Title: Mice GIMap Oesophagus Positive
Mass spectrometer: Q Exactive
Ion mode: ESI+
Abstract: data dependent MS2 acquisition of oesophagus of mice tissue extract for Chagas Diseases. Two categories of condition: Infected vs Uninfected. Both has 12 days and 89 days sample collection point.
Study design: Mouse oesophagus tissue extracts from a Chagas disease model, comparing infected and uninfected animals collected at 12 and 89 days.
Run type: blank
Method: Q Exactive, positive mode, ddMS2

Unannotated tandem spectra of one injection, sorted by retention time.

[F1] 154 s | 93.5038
53.0390 7
62.0240 22
71.0292 100
80.0344 8
82.0137 6

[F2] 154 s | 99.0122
57.0336 26
71.0491 100
87.0041 37

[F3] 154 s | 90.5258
51.7366 16
65.4617 18
68.1828 16
72.0445 28
72.0808 100

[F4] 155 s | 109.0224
67.0543 3
70.9418 6
77.0011 31
86.0064 100
88.9523 5
95.0117 7
98.0135 6
109.0223 5

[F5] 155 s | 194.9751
89.0597 2
109.9586 100
110.0713 3
138.0662 18
153.9484 32
171.9589 7
194.9752 5

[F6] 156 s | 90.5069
65.0386 24
72.0443 36
72.0807 100

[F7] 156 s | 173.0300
80.9926 9
90.9032 29
99.0033 25
104.0086 16
113.9637 12
122.0192 100
131.9298 32
132.0036 74
145.0353 15
148.9773 7
149.9405 19
149.9813 11
150.0141 74
173.0301 17

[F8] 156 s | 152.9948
70.9419 71
79.9966 5
88.0042 5
88.9523 16
89.0019 32
98.0073 8
100.0142 5
111.9683 100
112.0179 16
117.9595 13
129.9789 10
135.9702 6
140.9753 3
152.9949 9

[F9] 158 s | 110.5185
72.9371 10
77.9988 36
87.0041 100
88.0042 13
90.9475 7
96.0094 5
97.0097 5
99.0132 2

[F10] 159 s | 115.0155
68.0577 3
69.0700 19
70.0733 18
72.9372 11
73.9376 10
80.0576 32
82.9943 60
90.9477 6
91.0011 3
91.9996 100
97.0841 22
98.0681 8
104.0082 6
115.0158 6

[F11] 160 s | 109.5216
72.9372 6
77.9988 29
86.0062 3
87.0040 100
90.9478 3
96.0094 5

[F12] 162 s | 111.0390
77.9988 3
78.9988 10
87.0041 18
88.0042 100
97.0095 36
98.9611 2
99.0131 9

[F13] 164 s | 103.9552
58.0654 5
62.9293 100
93.9677 2
103.9556 6

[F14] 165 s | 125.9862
56.9650 3
70.0651 2
81.0699 3
84.0442 4
84.0810 3
84.9270 18
84.9376 11
84.9597 100
98.0600 4
102.9381 3
102.9482 22
102.9550 3
102.9701 9
125.9865 3

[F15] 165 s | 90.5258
65.0386 23
72.0444 24
72.0808 100
85.9354 14

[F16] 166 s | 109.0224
67.0543 4
67.9244 5
70.9417 7
77.0012 33
86.0064 100
88.9522 4
95.0116 6
98.0133 8
109.0223 5

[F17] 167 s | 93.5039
53.0389 7
62.0241 29
71.0292 100
80.0343 9
82.0136 4

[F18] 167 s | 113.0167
62.9293 3
69.0336 100
71.9402 4
83.0603 4
90.0007 20
99.0059 8
101.0108 4
103.9557 5

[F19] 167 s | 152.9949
70.9418 67
79.9965 14
88.0042 13
88.9523 16
89.0019 81
98.0072 19
100.0142 12
101.0112 7
111.9683 100
112.0178 60
117.9595 33
129.9789 10
135.9701 16
152.9948 13

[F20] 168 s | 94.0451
53.0389 8
62.0240 29
71.0292 100
80.0343 11
82.0138 9
83.0379 4

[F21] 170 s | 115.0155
69.0700 7
70.0735 8
72.9370 5
73.9888 5
80.0576 15
82.9943 55
91.0011 4
91.9996 100
95.0029 5
97.0839 12
98.0681 2
104.0085 8
115.0155 7

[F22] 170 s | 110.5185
62.8838 2
68.9932 3
72.9374 8
77.9988 37
87.0040 100
88.0041 17
90.9477 5
96.0095 4
97.0095 4
99.0129 4

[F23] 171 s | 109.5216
72.9371 7
77.9988 35
87.0041 100
90.9476 4
96.0091 5

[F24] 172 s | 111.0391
72.9372 3
77.9988 7
78.9989 9
87.0041 23
88.0042 100
97.0095 28
98.9613 4
99.0135 13
100.0108 3

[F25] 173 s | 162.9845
57.0702 5
80.9314 33
80.9449 5
98.9419 6
103.9474 2
105.0336 2
116.9663 3
121.9578 100
139.9685 4
139.9822 9
140.0298 13
162.9843 9

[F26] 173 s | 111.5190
57.9350 5
78.9989 17
88.0042 100
89.0019 74
97.0098 30
98.0074 9
98.9611 5
100.0113 20

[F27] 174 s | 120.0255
65.0387 3
91.0541 18
92.0575 100

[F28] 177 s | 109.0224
67.9245 10
70.9418 5
71.9401 2
74.9976 6
77.0011 32
86.0063 100
88.9522 7
95.0116 6
98.0133 13
109.0221 10

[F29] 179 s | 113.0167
53.0025 5
60.0446 2
62.9292 4
69.0336 100
80.9956 2
83.0603 2
89.0022 5
90.0007 27
99.0060 8
101.0108 2
102.0096 4
103.9558 10
113.0166 2

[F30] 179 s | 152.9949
70.9418 35
79.9966 17
88.0042 19
89.0019 98
98.0072 20
100.0143 15
101.0113 10
111.0201 12
111.9683 57
112.0179 100
115.9641 10
117.9595 44
135.9701 21
140.9754 10

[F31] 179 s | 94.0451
53.0389 8
62.0240 21
71.0291 100
80.0344 10
82.0138 7
83.0375 3

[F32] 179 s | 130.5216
57.0700 6
67.9351 36
74.0965 5
76.0014 14
85.0068 100
85.9454 4
88.0756 4
89.9400 4
94.0120 5
97.0083 4
97.0152 18
108.0228 62
126.9721 40
128.9508 4

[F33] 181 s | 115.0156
69.0699 6
70.0731 5
80.0576 9
82.9943 46
91.9995 100
95.0035 2
97.0843 6
104.0084 9
115.0157 9

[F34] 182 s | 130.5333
67.9349 34
76.0015 11
85.0068 100
97.0153 32
108.0229 79
126.9723 29
128.9635 6

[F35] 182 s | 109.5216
72.9370 7
77.9988 36
87.0041 100
90.9475 4
96.0093 5

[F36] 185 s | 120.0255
65.0386 8
86.0169 4
91.0543 26
92.0575 100

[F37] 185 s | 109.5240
72.9372 6
77.9988 34
87.0041 100
90.9477 5
96.0094 8

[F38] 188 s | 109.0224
65.9925 3
67.0543 3
67.9245 6
70.9418 8
71.9405 3
74.9975 4
77.0011 36
81.0700 2
86.0064 100
88.9524 3
89.0084 7
95.0116 3
98.0135 24
109.0224 9

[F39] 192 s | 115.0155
64.9274 4
69.0699 14
70.0733 12
73.0759 3
73.9890 3
80.0577 21
82.9943 42
91.9995 100
95.0032 4
97.0843 12
98.0678 4
104.0080 10
105.9538 13
115.0155 12

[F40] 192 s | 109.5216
72.9371 7
77.9987 33
86.0064 2
87.0040 100
90.9477 2
96.0091 5
98.0138 6

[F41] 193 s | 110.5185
72.9371 10
77.9988 37
78.9990 3
87.0040 100
88.0041 37
90.9477 4
97.0094 9
99.0133 10

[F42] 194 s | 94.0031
53.0390 18
60.9982 2
62.0241 22
67.0545 2
71.0292 100
77.0387 3
80.0344 6
82.0138 3
83.0378 6

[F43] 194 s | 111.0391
70.0651 3
77.9984 3
78.9989 15
88.0042 100
90.0077 3
97.0096 30
98.9612 3
100.0116 16

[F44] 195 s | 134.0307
51.9630 67
107.0603 100
111.0658 76

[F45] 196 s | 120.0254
65.0387 10
72.0636 5
91.0542 29
92.0575 100

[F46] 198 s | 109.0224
65.9925 7
67.0545 4
68.0497 5
70.9419 5
71.9403 17
74.9976 26
77.0010 27
81.0699 4
86.0064 100
88.9521 4
89.0081 31
95.0116 7
98.0136 92
109.0225 15

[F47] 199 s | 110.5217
72.9371 5
73.9379 2
77.9987 31
78.9991 5
87.0041 100
88.0042 67
97.0097 19
99.0131 5

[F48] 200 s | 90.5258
58.0292 13
65.0388 14
72.0444 16
72.0808 100

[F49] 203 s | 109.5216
69.0448 6
72.9372 7
77.9988 36
86.0063 3
87.0041 100
89.0083 3
90.9477 7
96.0093 7
98.0135 11

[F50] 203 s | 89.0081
71.0685 31
72.0445 100
72.0808 13

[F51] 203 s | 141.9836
56.9424 4
59.9305 38
60.0445 3
72.9371 3
90.9471 3
100.0868 3
100.9568 29
113.9637 4
118.9674 100
128.9628 4
141.9834 49

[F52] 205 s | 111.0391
57.9349 2
70.0652 41
78.9991 6
88.0042 100
97.0095 32
98.9615 3
99.0129 3
100.0114 16

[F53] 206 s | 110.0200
68.0496 3
69.0447 10
72.9372 7
77.9988 41
87.0040 100
90.9475 2
96.0093 9
99.0139 2
110.0203 13

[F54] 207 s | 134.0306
51.9403 57
70.9663 34
90.1130 40
107.0605 100

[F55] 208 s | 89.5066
58.0291 8
71.0687 35
72.0445 100
72.0808 43

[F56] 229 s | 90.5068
58.0290 33
65.0385 10
72.0443 56
72.0809 100

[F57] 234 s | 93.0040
54.5216 12
54.6924 10
55.7651 10
58.1685 10
66.0338 100
84.4635 11

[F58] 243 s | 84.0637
56.0498 56
57.0532 100
67.0292 3
84.0638 81

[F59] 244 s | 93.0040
52.0186 14
63.9248 9
66.0340 100
75.0861 8

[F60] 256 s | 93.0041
52.8929 10
66.0340 100
